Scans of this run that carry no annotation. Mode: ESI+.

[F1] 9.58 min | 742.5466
strong (>30%): 742.545 570.438 258.169
medium (5-30%): 605.550 604.539 603.535 571.440 259.174
weak (<5%): 552.427 240.159 184.132 184.072 172.134 168.139 95.087

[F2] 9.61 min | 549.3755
strong (>30%): 549.375 407.278
medium (5-30%): 408.280 379.245 361.237 335.219 288.194
weak (<5%): 547.396 409.282 389.272 380.250 308.193 307.191 268.169 265.173 264.273 260.163 211.132

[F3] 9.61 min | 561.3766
strong (>30%): 561.375 559.517 519.262
medium (5-30%): 559.436 559.393 520.265 448.264 302.161 302.137 301.145 287.183 286.178 268.170 260.168 249.111
weak (<5%): 476.217 412.315 303.159

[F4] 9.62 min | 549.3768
strong (>30%): 549.375 407.277
medium (5-30%): 408.286 379.245 361.237 307.187 298.347 288.197 270.183 260.165 183.064
weak (<5%): 389.266 380.249 272.165 261.169 211.084 183.101 165.093

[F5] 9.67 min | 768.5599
strong (>30%): 768.562 596.452 258.170
medium (5-30%): 597.456 259.173 240.159 222.150 186.149 184.075 164.006
weak (<5%): 598.459 578.443 522.419 339.288 184.133 168.138 154.125 146.981

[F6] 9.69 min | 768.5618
strong (>30%): 768.560 258.170 164.009
medium (5-30%): 766.544 725.512 723.484 627.537 625.519 596.456 493.384 259.175 246.171 240.163 184.137 184.072 146.982 145.997 120.968

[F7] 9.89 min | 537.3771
strong (>30%): 537.376 497.279
medium (5-30%): 535.399 498.283 381.260 377.268 364.176 363.172 353.228 350.242 349.236 321.204 286.182 282.279 260.164 258.153 211.130 209.072

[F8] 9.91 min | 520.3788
strong (>30%): 240.137
medium (5-30%): 260.164 241.140 184.076 183.069

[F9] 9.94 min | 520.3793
strong (>30%): 260.165 240.138
medium (5-30%): 266.154 261.165 241.142 183.066

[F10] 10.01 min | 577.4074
strong (>30%): 577.408 407.279
medium (5-30%): 435.309 408.280 379.249 363.253 237.145
weak (<5%): 519.261 389.267 381.258 364.260 319.179 274.182 260.160 211.090 210.082 172.135 165.093

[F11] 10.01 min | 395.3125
strong (>30%): 395.314
medium (5-30%): 393.212 339.102 297.171 291.284 192.072 188.070 181.131 150.029 114.093 113.060 83.051
weak (<5%): 393.306 393.246 291.112 251.116 130.157 124.050

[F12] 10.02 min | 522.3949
strong (>30%): 260.164 242.153
medium (5-30%): 522.393 520.264 261.167 243.156 159.067
weak (<5%): 240.139

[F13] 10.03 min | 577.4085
strong (>30%): 577.408 407.279
medium (5-30%): 435.311 408.280 363.251 211.085
weak (<5%): 437.316 436.315 379.242 364.263 335.221 298.181 288.199 264.270 260.167 238.149 193.124 102.130

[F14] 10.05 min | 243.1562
strong (>30%): 159.068
medium (5-30%): 243.159 215.089 200.092 198.188 182.084 172.077 160.074 123.080 97.069

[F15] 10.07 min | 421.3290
strong (>30%): 421.328
medium (5-30%): 321.146 146.982
weak (<5%): 419.277 381.211 377.207 362.264 333.208 289.985 272.202 265.104 211.090 210.081 206.151 205.117 202.092 168.102 146.939

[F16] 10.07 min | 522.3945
strong (>30%): 242.154
medium (5-30%): 522.395 520.266 260.165 243.156 172.074 159.068
weak (<5%): 520.452 261.169

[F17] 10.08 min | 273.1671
strong (>30%): 273.166 175.065 172.075 159.067
medium (5-30%): 258.145 256.131 232.061 218.085 216.106 191.059 188.102 186.056 174.054 158.061 146.072 146.059 130.067 113.062

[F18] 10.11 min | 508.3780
strong (>30%): 226.122
medium (5-30%): 227.125 197.083

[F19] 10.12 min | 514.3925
strong (>30%): 258.148
medium (5-30%): 512.400 363.172 276.160 259.154

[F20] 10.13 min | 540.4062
strong (>30%): 258.149
medium (5-30%): 540.406 498.284 497.281 304.190 288.193 287.185 286.180 277.161 276.160 260.164 259.151

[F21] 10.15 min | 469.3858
strong (>30%): 469.386
medium (5-30%): 328.227 260.164 204.103
weak (<5%): 467.414 366.323 351.282 351.181 329.230 312.187 261.170 209.080 172.073 162.057 147.115 137.062 111.116 111.014

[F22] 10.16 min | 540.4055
strong (>30%): 258.148
medium (5-30%): 540.405 538.417 498.285 497.279 288.194 286.181 276.160 260.163 259.152
weak (<5%): 274.182

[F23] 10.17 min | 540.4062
strong (>30%): 258.148
medium (5-30%): 540.405 538.416 497.281 276.159 260.164 259.153
weak (<5%): 498.283 288.197

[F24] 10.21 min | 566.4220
strong (>30%): 286.180
medium (5-30%): 566.422 310.311 304.191 288.194 287.184 282.279

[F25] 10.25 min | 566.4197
strong (>30%): 286.180
medium (5-30%): 566.421 310.311 304.190 288.194 287.183 282.279 260.164

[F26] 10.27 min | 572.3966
strong (>30%): 260.164
medium (5-30%): 261.168 242.153 175.063 159.068

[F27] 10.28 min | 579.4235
strong (>30%): 579.424
medium (5-30%): 410.296 409.294 391.284 382.266 381.261 363.251 264.119
weak (<5%): 577.402 392.294 364.254 296.202 286.180 262.110 239.162 202.086 193.142 192.135

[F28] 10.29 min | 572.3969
strong (>30%): 260.164
medium (5-30%): 570.444 292.169 288.195 261.168 242.154 175.063 159.069
weak (<5%): 268.169 153.127

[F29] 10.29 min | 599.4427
strong (>30%): 599.442 269.164
medium (5-30%): 362.215 361.212 313.275 270.168
weak (<5%): 581.435 490.314 488.294 343.205 288.197 287.178 286.182 268.169 264.126 260.166

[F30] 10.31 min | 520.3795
strong (>30%): 268.169 260.164
medium (5-30%): 261.168 240.138
weak (<5%): 269.172

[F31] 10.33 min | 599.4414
strong (>30%): 599.442 361.211 269.165
medium (5-30%): 362.218 343.202 313.275 296.196 287.178 270.167
weak (<5%): 286.181 260.168

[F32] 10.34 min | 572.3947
strong (>30%): 260.164
medium (5-30%): 261.167 242.154 175.063 159.068

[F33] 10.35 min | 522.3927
strong (>30%): 260.164 240.138
medium (5-30%): 268.170 261.168 258.148 241.141 183.068
weak (<5%): 259.152 242.150

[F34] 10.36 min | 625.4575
strong (>30%): 625.456 269.164
medium (5-30%): 362.215 361.212 339.288 287.176 270.168
weak (<5%): 623.031 526.895 525.896 343.201 340.297 241.167

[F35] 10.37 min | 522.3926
strong (>30%): 260.164 240.138
medium (5-30%): 261.167 259.152 258.149 241.141 184.074 183.067

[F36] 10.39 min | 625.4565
strong (>30%): 625.457 269.165
medium (5-30%): 525.896 361.211 343.204 339.289 270.169
weak (<5%): 623.039 526.900 362.216 340.292 287.175 241.171

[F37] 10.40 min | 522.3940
strong (>30%): 260.164 240.138
medium (5-30%): 261.167 258.149 241.142
weak (<5%): 183.067

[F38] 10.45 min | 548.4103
strong (>30%): 284.164 268.169 260.164
medium (5-30%): 288.197 285.168 269.173 261.168
weak (<5%): 546.396 286.178 270.181 184.077 183.070

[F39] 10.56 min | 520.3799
strong (>30%): 258.147
medium (5-30%): 260.161 259.152 242.154
weak (<5%): 240.139

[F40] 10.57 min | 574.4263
strong (>30%): 295.188 294.186
medium (5-30%): 572.482 322.239 300.142 296.202 286.183 268.168 223.099 183.066
weak (<5%): 267.161 210.091

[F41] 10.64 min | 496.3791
strong (>30%): 260.164
medium (5-30%): 261.168 232.133

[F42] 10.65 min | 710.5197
strong (>30%): 710.519
medium (5-30%): 226.143
weak (<5%): 692.507 662.506 557.425 472.289 467.377 454.279 453.359 398.262 380.244 369.230 241.163 240.158 152.107 140.108 114.056 86.062

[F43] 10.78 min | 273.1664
strong (>30%): 273.167
medium (5-30%): 256.132 202.078 176.065 175.061 172.076 160.079 159.068 149.130 144.047

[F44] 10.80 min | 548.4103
strong (>30%): 286.180
medium (5-30%): 298.347 288.196 287.185 261.170 260.166 146.062
weak (<5%): 284.169 162.053

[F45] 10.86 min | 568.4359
strong (>30%): 286.180
medium (5-30%): 568.437 304.191 287.183 264.269
weak (<5%): 305.195 282.280

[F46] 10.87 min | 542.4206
strong (>30%): 286.179
medium (5-30%): 542.422 304.192 288.190 287.181 284.167 259.159 258.151 172.078 162.056
weak (<5%): 499.290 305.188 260.162 154.125 144.047

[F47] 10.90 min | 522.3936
strong (>30%): 284.164 268.169
medium (5-30%): 286.182 285.167 270.183 269.174 260.166 259.151 258.149

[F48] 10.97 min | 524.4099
strong (>30%): 268.169
medium (5-30%): 270.184 269.173 260.163
weak (<5%): 184.074

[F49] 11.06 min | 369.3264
strong (>30%): 369.326
medium (5-30%): 341.913 285.901
weak (<5%): 367.265 343.911 331.914 321.922 172.095 159.082 137.096

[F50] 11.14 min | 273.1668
strong (>30%): 273.169
medium (5-30%): 232.055 175.066 172.075 161.046 159.067 144.081 122.102 113.060 81.069
weak (<5%): 256.134 187.059 186.050 147.068

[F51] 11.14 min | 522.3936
strong (>30%): 258.149
medium (5-30%): 286.182 259.153 240.137
weak (<5%): 287.183 260.162

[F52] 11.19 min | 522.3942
strong (>30%): 258.149
medium (5-30%): 288.194 286.181 284.164 260.163 259.153

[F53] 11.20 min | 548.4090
strong (>30%): 286.180
medium (5-30%): 294.183 287.185 284.166

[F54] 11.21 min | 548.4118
strong (>30%): 286.180
medium (5-30%): 287.184 284.163
weak (<5%): 548.407 294.184

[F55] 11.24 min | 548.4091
strong (>30%): 286.180
medium (5-30%): 287.183 284.165
weak (<5%): 548.411

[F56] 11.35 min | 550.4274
strong (>30%): 288.195 286.181
medium (5-30%): 550.429 289.201 287.184 270.185 268.171

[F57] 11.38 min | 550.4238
strong (>30%): 288.195 286.179
medium (5-30%): 289.198 287.183 268.169
weak (<5%): 550.431 270.188

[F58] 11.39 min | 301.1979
strong (>30%): 301.197
medium (5-30%): 255.160 230.069 98.058 69.033
weak (<5%): 240.235 174.057

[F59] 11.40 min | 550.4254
strong (>30%): 288.195 286.180
medium (5-30%): 289.199 287.182 268.169
weak (<5%): 550.422

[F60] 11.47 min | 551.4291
strong (>30%): 288.197
medium (5-30%): 289.200 268.171 260.168

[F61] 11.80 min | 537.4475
strong (>30%): 537.446 274.178
medium (5-30%): 398.391 288.198 286.180 282.279 275.182
weak (<5%): 260.166 258.152 256.261

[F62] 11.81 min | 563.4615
strong (>30%): 563.462
medium (5-30%): 561.403
weak (<5%): 561.369 541.907 525.908 313.930 300.905 287.176 260.161

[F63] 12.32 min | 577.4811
strong (>30%): 577.480
medium (5-30%): 575.415 575.381 525.889 447.274 321.120 271.111 140.043
weak (<5%): 571.992 524.926 446.174 445.380 330.154 245.144 179.105 136.077 123.078 95.089

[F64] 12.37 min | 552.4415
strong (>30%): 550.630 288.195
medium (5-30%): 289.200
weak (<5%): 552.439

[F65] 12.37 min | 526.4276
strong (>30%): 288.196 260.164
medium (5-30%): 289.202 261.169
weak (<5%): 526.424

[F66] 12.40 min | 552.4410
strong (>30%): 550.628 288.195
medium (5-30%): 289.200

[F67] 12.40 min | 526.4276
strong (>30%): 288.195 260.165
medium (5-30%): 289.200 261.170

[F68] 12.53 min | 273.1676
strong (>30%): 273.168 232.063
medium (5-30%): 233.067 232.039 230.139 172.077 148.113 112.026 104.994

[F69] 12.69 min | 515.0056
strong (>30%): 268.997 186.994 104.992
weak (<5%): 187.998

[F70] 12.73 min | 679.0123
strong (>30%): 268.998 186.994
medium (5-30%): 433.005 270.002 104.993
weak (<5%): 351.003

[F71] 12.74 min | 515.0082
strong (>30%): 268.998 186.995 104.993

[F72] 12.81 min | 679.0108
strong (>30%): 268.997 186.994
medium (5-30%): 433.003 351.000 104.993
weak (<5%): 270.001

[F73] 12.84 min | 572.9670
strong (>30%): 268.999 244.953 186.995 104.992
medium (5-30%): 468.802 329.243 284.972 277.143 270.000 246.948 228.985 167.008 164.029 162.048 148.036 120.001 109.100 80.951

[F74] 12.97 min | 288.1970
strong (>30%): 288.196
medium (5-30%): 175.061 174.053 158.066 147.067
weak (<5%): 286.183 242.247 229.142 217.082 197.121 190.064 188.066 176.065 172.077 159.065 154.075 113.065 100.040

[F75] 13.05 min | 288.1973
strong (>30%): 288.195
medium (5-30%): 202.085 176.065 175.067
weak (<5%): 211.129 189.071 186.091 142.083

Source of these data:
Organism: Pseudomonas aeruginosa
Acquired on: impact
Sample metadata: porcine gastric mucin % w/v: 0.5; setting: static 24-well plate, 37 C; medium: Romling artificial sputum medium; time: 72 h; strain: PAO1
Dataset: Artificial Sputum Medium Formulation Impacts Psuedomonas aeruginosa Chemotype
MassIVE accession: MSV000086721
